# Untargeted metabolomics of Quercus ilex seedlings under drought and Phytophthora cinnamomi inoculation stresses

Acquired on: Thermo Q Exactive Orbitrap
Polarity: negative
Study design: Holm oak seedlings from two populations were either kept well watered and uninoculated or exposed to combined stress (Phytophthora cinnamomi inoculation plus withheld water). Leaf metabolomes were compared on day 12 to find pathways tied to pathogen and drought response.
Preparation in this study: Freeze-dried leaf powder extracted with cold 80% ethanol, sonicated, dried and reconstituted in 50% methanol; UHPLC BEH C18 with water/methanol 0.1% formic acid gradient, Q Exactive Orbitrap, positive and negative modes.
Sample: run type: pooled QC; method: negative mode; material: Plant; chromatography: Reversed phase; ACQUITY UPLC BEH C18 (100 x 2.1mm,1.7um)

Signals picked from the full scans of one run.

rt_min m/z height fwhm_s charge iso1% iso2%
4.52 576.127 4.2e6 4 2 55 -
4.52 691.128 2.2e6 3 - - -
4.52 613.112 1.7e6 3 1 30 -
4.52 575.119 1.6e6 4 - - -
4.52 623.140 1.5e6 3 1 33 -
4.52 635.089 1.3e6 5 1 25 -
4.52 599.115 8.1e5 3 1 37 -
4.52 695.070 6.5e5 3 - - -
4.52 697.094 6.1e5 3 1 34 -
4.52 409.171 6.0e5 7 - - -
4.52 419.098 5.5e5 6 - - -
4.53 300.109 3.9e6 3 - - -
4.53 477.138 2.4e6 3 1 15 -
4.53 341.124 1.9e6 3 1 14 -
4.53 493.154 1.7e6 3 1 22 -
4.53 199.097 1.2e6 4 - - -
4.53 491.123 9.1e5 3 - - -
4.53 351.129 7.8e5 3 - - -
4.53 525.218 7.8e5 4 - - -
4.53 415.137 7.5e5 3 - - -
4.53 748.109 6.4e5 4 2 58 -
4.53 625.116 5.0e5 3 2 47 -
4.55 459.151 3.0e6 4 1 23 -
4.55 471.151 2.7e6 3 1 19 -
4.55 403.124 1.0e6 4 - - -
4.55 389.088 7.8e5 11 1 25 -
4.55 663.062 6.4e5 3 2 89 -
4.55 323.134 6.4e5 3 - - -
4.55 437.072 6.4e5 5 - - -
4.55 195.066 5.7e5 4 - - -
4.55 517.155 5.4e5 3 - - -
4.55 423.070 5.1e5 4 - - -
4.56 319.082 4.7e6 3 1 18 -
4.56 337.093 4.2e6 3 - - -
4.56 541.026 4.1e6 3 2 48 -
4.56 861.089 2.6e6 4 2 90 -
4.56 100.933 2.3e6 6 - - -
4.56 241.108 2.2e6 3 - - -
4.56 423.106 2.0e6 4 - - -
4.56 571.203 2.0e6 3 - - -
4.56 587.198 1.9e6 3 1 35 -
4.56 541.214 1.8e6 4 1 22 -
4.56 439.122 1.8e6 3 - - -
4.56 639.169 1.0e6 2 1 33 -
4.56 436.088 1.0e6 4 - - -
4.56 466.028 9.5e5 5 2 42 -
4.56 287.056 8.6e5 8 - - -
4.56 784.076 8.4e5 5 2 72 -
4.56 433.075 7.5e5 3 - - -
4.57 551.039 4.2e6 4 2 52 -
4.57 323.032 2.9e6 3 - - -
4.57 429.103 2.0e6 3 - - -
4.57 409.150 1.4e6 3 1 22 -
4.57 327.052 1.2e6 3 - - -
4.57 439.161 1.1e6 5 1 23 -
4.57 325.030 8.6e5 3 - - -
4.57 553.214 6.4e5 3 - - -
4.57 427.145 6.1e5 4 - - -
4.57 437.026 4.9e5 5 - - -
4.59 391.101 2.7e6 4 - - -
4.59 215.035 2.1e6 4 - - -
4.59 467.119 2.0e6 4 - - -
4.59 229.069 1.8e6 3 - - -
4.59 217.050 1.6e6 3 - - -
4.59 407.117 1.3e6 4 - - -
4.59 259.059 1.2e6 3 - - -
4.59 617.130 5.7e5 4 1 34 -
4.59 131.071 5.0e5 4 - - -
4.59 384.130 4.7e5 4 - - -
4.60 477.067 4.4e6 5 1 27 -
4.60 327.072 3.3e6 3 1 17 -
4.60 361.112 2.2e6 3 - - -
4.60 617.049 1.6e6 3 2 61 -
4.60 485.188 1.2e6 4 - - -
4.60 387.130 1.0e6 6 - - -
4.60 377.124 8.9e5 2 - - -
4.60 419.156 6.0e5 4 - - -
4.60 473.166 5.9e5 4 - - -
4.60 519.171 5.3e5 2 - - -
4.61 387.048 3.3e6 4 1 17 -
4.61 468.044 3.1e6 3 - - -
4.61 357.059 2.3e6 3 - - -
4.61 503.177 1.9e6 3 - - -
4.61 469.171 1.2e6 3 - - -
4.61 583.164 1.1e6 4 - - -
4.61 611.067 1.1e6 4 2 69 -
4.61 860.081 8.1e5 8 - - -
4.61 501.177 8.0e5 6 1 25 -
4.61 599.180 7.8e5 3 - - -
4.61 469.150 6.7e5 3 - - -
4.61 512.059 6.7e5 4 2 47 -
4.61 583.202 5.3e5 6 - - -
4.63 363.166 4.5e6 4 1 18 -
4.63 335.077 4.5e6 4 1 17 -
4.63 403.064 3.6e6 3 - - -
4.63 353.145 1.2e6 3 - - -
4.63 453.103 9.9e5 4 - - -
4.63 325.048 9.8e5 3 - - -
4.63 168.989 7.7e5 6 - - -
4.63 239.056 7.6e5 3 - - -
4.63 1017.209 7.6e5 3 1 70 -
4.64 447.151 4.6e6 3 1 23 -
4.64 429.140 4.1e6 4 1 20 -
4.64 431.119 1.6e6 3 1 20 -
4.64 508.100 9.9e5 6 2 62 -
4.64 499.161 8.7e5 4 - - -
4.64 411.187 7.7e5 10 1 24 -
4.64 467.036 7.6e5 5 2 37 -
4.64 491.123 7.0e5 3 - - -
4.64 609.181 6.3e5 3 - - -
4.64 535.085 6.3e5 3 - - -
4.64 285.134 5.4e5 5 - - -
4.64 435.093 5.1e5 4 - - -
4.65 449.203 3.6e6 3 1 25 -
4.65 395.192 2.2e6 3 - - -
4.65 227.092 7.9e5 3 - - -
4.65 159.066 7.9e5 3 - - -
4.65 303.087 7.7e5 3 - - -
4.65 860.583 6.6e5 8 - - -
4.65 477.161 4.7e5 4 - - -
4.67 467.083 1.4e6 3 - - -
4.67 363.119 1.2e6 4 - - -
4.67 511.202 1.0e6 3 - - -
4.67 413.166 9.4e5 3 - - -
4.67 425.015 9.4e5 4 - - -
4.67 341.124 8.6e5 3 - - -
4.67 521.187 7.0e5 2 - - -
4.67 467.213 4.8e5 3 - - -
4.68 533.187 3.9e6 3 1 27 -
4.68 547.086 1.7e6 3 1 20 -
4.68 517.096 1.2e6 3 - - -
4.68 177.019 7.7e5 4 - - -
4.68 481.098 7.3e5 3 - - -
4.68 491.146 5.8e5 6 - - -
4.70 325.093 2.8e6 4 1 17 -
4.70 865.198 2.0e6 11 1 51 16
4.70 361.093 1.9e6 3 - - -
4.70 223.061 1.9e6 4 - - -
4.70 351.129 1.8e6 3 - - -
4.70 471.172 1.7e6 4 1 18 28
4.70 399.035 1.7e6 3 - - -
4.70 553.154 1.5e6 3 - - -
4.70 189.077 1.4e6 3 - - -
4.70 569.169 1.3e6 3 - - -
4.70 465.122 9.4e5 3 - - -
4.70 181.050 7.8e5 4 - - -
4.70 341.087 7.6e5 2 - - -
4.70 872.080 7.3e5 6 2 90 -
4.70 709.078 6.7e5 6 - - -
4.70 935.079 6.1e5 4 2 78 -
4.70 325.113 5.9e5 4 - - -
4.70 417.140 5.4e5 4 - - -
4.70 910.077 5.0e5 5 2 81 -
4.70 197.045 4.7e5 4 - - -
4.71 435.129 4.9e6 3 1 24 -
4.71 379.160 3.4e6 4 1 13 -
4.71 477.138 2.4e6 4 - - -
4.71 493.154 2.1e6 4 1 23 -
4.71 441.082 1.5e6 3 - - -
4.71 481.135 1.2e6 3 - - -
4.71 415.137 9.0e5 4 - - -
4.71 459.151 8.6e5 3 - - -
4.71 315.120 7.5e5 4 - - -
4.71 533.106 7.0e5 3 - - -
4.71 355.103 6.5e5 4 - - -
4.71 471.151 4.8e5 5 - - -
4.71 515.154 4.8e5 4 - - -
4.72 373.150 3.3e6 4 1 18 -
4.72 519.205 2.4e6 3 1 24 -
4.72 527.064 2.2e6 3 2 56 -
4.72 591.187 1.9e6 3 1 32 -
4.72 107.050 1.7e6 3 - - -
4.72 796.075 1.5e6 5 2 81 -
4.72 834.073 1.4e6 4 2 92 -
4.72 441.189 9.7e5 5 - - -
4.72 784.076 6.8e5 5 2 71 -
4.72 475.145 6.6e5 4 - - -
4.72 879.214 6.2e5 3 - - -
4.72 439.086 5.0e5 4 - - -
4.74 431.119 1.8e6 3 - - -
4.74 391.122 1.4e6 3 - - -
4.74 421.112 1.4e6 3 - - -
4.74 239.129 8.4e5 3 - - -
4.74 333.119 5.2e5 4 - - -
4.74 437.145 5.0e5 3 - - -
4.74 584.106 4.9e5 7 2 81 -
4.75 543.193 3.6e6 3 1 23 5
4.75 199.097 2.1e6 3 - - -
4.75 225.077 1.9e6 3 - - -
4.75 233.103 1.1e6 3 - - -
4.75 387.129 9.8e5 5 - - -
4.75 453.176 8.3e5 4 - - -
4.75 555.172 6.5e5 3 - - -
4.76 265.075 8.7e5 3 - - -
4.76 121.029 7.8e5 4 - - -
4.76 305.124 7.3e5 2 - - -
4.76 385.056 6.2e5 3 - - -
4.76 219.124 5.8e5 4 - - -
4.76 361.150 5.2e5 5 - - -
4.76 407.155 4.9e5 5 - - -
